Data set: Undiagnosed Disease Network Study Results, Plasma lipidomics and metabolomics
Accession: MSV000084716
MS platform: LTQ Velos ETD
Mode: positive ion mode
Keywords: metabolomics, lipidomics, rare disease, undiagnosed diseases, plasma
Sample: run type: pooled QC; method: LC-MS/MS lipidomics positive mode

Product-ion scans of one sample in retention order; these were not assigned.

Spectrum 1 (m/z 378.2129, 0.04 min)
- 85.0923 : 6
- 95.0578 : 9
- 97.0274 : 36
- 99.0453 : 56
- 101.0789 : 15
- 111.1194 : 21
- 113.0551 : 27
- 115.0148 : 27
- 121.0897 : 6
- 123.1053 : 23
- 137.0644 : 9
- 141.0351 : 26
- 142.0865 : 11
- 155.0978 : 8
- 157.0695 : 52
- 167.1482 : 6
- 169.0476 : 7
- 171.0540 : 9
- 231.1797 : 8
- 248.2087 : 30
- 301.2912 : 9
- 315.1590 : 9
- 318.2405 : 13
- 327.1829 : 11
- 342.2056 : 9
- 343.1597 : 26
- 360.1776 : 82
- 361.1472 : 100

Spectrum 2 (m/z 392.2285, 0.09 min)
- 97.0891 : 12
- 99.0302 : 24
- 101.1025 : 8
- 113.0638 : 19
- 115.1005 : 17
- 123.1311 : 10
- 131.1172 : 5
- 141.1069 : 8
- 149.0510 : 7
- 150.1478 : 5
- 153.1081 : 6
- 157.1627 : 21
- 165.1050 : 5
- 169.0407 : 10
- 171.0330 : 9
- 181.1887 : 6
- 243.1899 : 4
- 262.2255 : 9
- 280.2353 : 7
- 315.2310 : 5
- 325.2309 : 6
- 329.2162 : 12
- 332.2587 : 9
- 341.2209 : 8
- 347.1986 : 5
- 357.1127 : 42
- 374.2547 : 49
- 375.1938 : 100

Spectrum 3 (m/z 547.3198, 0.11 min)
- 211.1544 : 11
- 255.2147 : 12
- 269.1820 : 12
- 271.2732 : 11
- 277.0560 : 13
- 303.0855 : 11
- 313.1421 : 13
- 341.1972 : 10
- 345.1898 : 10
- 347.1657 : 10
- 359.2089 : 12
- 417.2616 : 56
- 427.1553 : 28
- 449.0472 : 28
- 459.2355 : 25
- 471.2156 : 15
- 473.1971 : 11
- 485.3391 : 16
- 487.2731 : 33
- 489.3103 : 19
- 501.2787 : 16
- 503.3073 : 18
- 511.6106 : 18
- 512.3835 : 34
- 528.6686 : 62
- 529.4323 : 100
- 530.3001 : 80
- 538.7862 : 14

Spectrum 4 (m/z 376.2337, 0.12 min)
- 97.0348 : 11
- 99.0123 : 30
- 109.0868 : 3
- 111.0447 : 7
- 113.0508 : 7
- 115.0435 : 8
- 123.0510 : 8
- 125.1484 : 4
- 137.1766 : 3
- 139.1017 : 3
- 141.0938 : 5
- 155.1247 : 4
- 157.0818 : 48
- 169.0688 : 9
- 171.0743 : 3
- 213.0507 : 3
- 215.0599 : 4
- 241.2685 : 3
- 299.2121 : 8
- 301.1046 : 4
- 313.1297 : 4
- 316.1550 : 7
- 325.2325 : 4
- 331.2404 : 3
- 340.3594 : 3
- 341.1754 : 36
- 358.3225 : 17
- 359.2280 : 100

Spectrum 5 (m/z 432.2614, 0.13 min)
- 98.9839 : 85
- 99.0440 : 67
- 109.8565 : 29
- 113.0597 : 100
- 115.0755 : 42
- 133.0864 : 41
- 157.9524 : 27
- 176.0150 : 34
- 197.9721 : 32
- 241.1641 : 30
- 280.2039 : 33
- 348.0518 : 33
- 429.9066 : 38

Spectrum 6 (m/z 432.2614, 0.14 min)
- 113.0985 : 3
- 155.1449 : 2
- 184.1116 : 3
- 191.0653 : 3
- 247.0499 : 3
- 261.1362 : 3
- 271.2770 : 2
- 293.1811 : 3
- 303.1920 : 4
- 319.2872 : 2
- 329.0384 : 3
- 335.1079 : 5
- 345.1933 : 7
- 351.1807 : 2
- 358.1773 : 3
- 359.2690 : 2
- 371.3639 : 3
- 373.2954 : 14
- 375.0475 : 6
- 387.2176 : 6
- 388.2741 : 4
- 389.2316 : 4
- 397.0711 : 7
- 398.2595 : 12
- 405.3535 : 4
- 415.2181 : 57
- 416.2287 : 100
- 416.8863 : 2

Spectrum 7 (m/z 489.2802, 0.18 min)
- 123.1127 : 6
- 169.1061 : 8
- 183.2281 : 5
- 255.0578 : 7
- 269.2050 : 6
- 271.2596 : 8
- 283.1969 : 8
- 285.1956 : 6
- 299.1237 : 6
- 327.2014 : 8
- 329.2023 : 6
- 357.3003 : 10
- 359.2262 : 9
- 369.2988 : 5
- 385.2218 : 5
- 391.1828 : 6
- 399.0965 : 6
- 401.1472 : 14
- 414.3137 : 6
- 429.3408 : 15
- 431.3496 : 12
- 445.3191 : 12
- 453.4200 : 6
- 454.3693 : 15
- 471.2023 : 82
- 472.2829 : 63
- 480.8353 : 100
- 483.4038 : 5

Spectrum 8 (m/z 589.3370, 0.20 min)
- 253.1058 : 15
- 255.2216 : 12
- 271.1483 : 13
- 273.1457 : 16
- 317.1720 : 13
- 343.1853 : 14
- 385.1826 : 20
- 387.1418 : 13
- 401.2007 : 17
- 403.1958 : 14
- 429.2345 : 14
- 431.1760 : 13
- 447.1523 : 14
- 459.2904 : 61
- 469.3129 : 14
- 491.1725 : 23
- 501.2845 : 39
- 513.3423 : 15
- 515.2746 : 17
- 527.4539 : 15
- 529.3873 : 26
- 531.2819 : 20
- 543.4365 : 15
- 545.3405 : 16
- 554.4218 : 40
- 571.1470 : 100
- 572.3001 : 85
- 580.6755 : 13

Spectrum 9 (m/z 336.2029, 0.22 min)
- 97.0788 : 10
- 101.0709 : 10
- 109.1268 : 5
- 111.0144 : 6
- 114.8708 : 8
- 123.1250 : 10
- 131.0905 : 9
- 157.1350 : 5
- 159.1840 : 7
- 164.0337 : 6
- 169.1671 : 6
- 218.2004 : 6
- 222.1641 : 7
- 236.2302 : 5
- 248.2262 : 9
- 249.1244 : 5
- 275.2645 : 5
- 276.1053 : 9
- 278.1566 : 7
- 285.2323 : 6
- 290.1047 : 11
- 291.0251 : 7
- 300.1937 : 10
- 301.1678 : 9
- 308.2004 : 5
- 318.1967 : 82
- 319.1172 : 52
- 336.2025 : 100

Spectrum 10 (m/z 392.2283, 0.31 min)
- 95.0744 : 6
- 97.0929 : 19
- 99.0471 : 16
- 101.0442 : 8
- 111.1323 : 7
- 113.0647 : 21
- 115.1170 : 11
- 123.1371 : 9
- 125.0979 : 8
- 127.0934 : 8
- 137.1772 : 6
- 139.0987 : 6
- 141.1463 : 8
- 149.0164 : 10
- 157.0913 : 22
- 167.1678 : 6
- 169.1660 : 9
- 171.0725 : 9
- 262.1752 : 7
- 280.2393 : 9
- 315.2931 : 7
- 332.2660 : 10
- 341.2527 : 11
- 357.1926 : 31
- 373.6660 : 13
- 374.3169 : 46
- 375.1834 : 100
- 384.2529 : 12

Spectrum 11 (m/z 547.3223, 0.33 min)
- 273.0824 : 6
- 285.0792 : 6
- 301.1848 : 5
- 315.2217 : 5
- 327.2657 : 5
- 343.0747 : 8
- 357.2234 : 7
- 359.2199 : 7
- 361.2908 : 7
- 415.2079 : 6
- 417.2641 : 37
- 427.1683 : 7
- 447.3506 : 5
- 449.2435 : 10
- 459.3342 : 12
- 471.3076 : 8
- 473.2858 : 5
- 475.1971 : 7
- 487.3030 : 19
- 489.2810 : 11
- 501.4310 : 6
- 503.1990 : 14
- 511.3814 : 10
- 512.3359 : 23
- 529.1107 : 83
- 530.2333 : 42
- 538.5005 : 8
- 547.3260 : 100

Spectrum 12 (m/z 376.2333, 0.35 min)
- 95.0889 : 4
- 97.0579 : 8
- 99.0635 : 30
- 101.0465 : 3
- 109.1283 : 3
- 111.1361 : 5
- 113.0942 : 7
- 115.0872 : 6
- 123.1387 : 6
- 127.0971 : 3
- 141.1144 : 4
- 155.0974 : 5
- 157.0406 : 43
- 169.1208 : 9
- 171.0702 : 3
- 181.0700 : 3
- 185.1497 : 3
- 215.1591 : 3
- 246.1438 : 3
- 299.1842 : 8
- 301.2074 : 5
- 313.2040 : 4
- 316.1447 : 4
- 331.2454 : 3
- 341.1173 : 37
- 358.3912 : 18
- 359.2136 : 100
- 376.2338 : 17
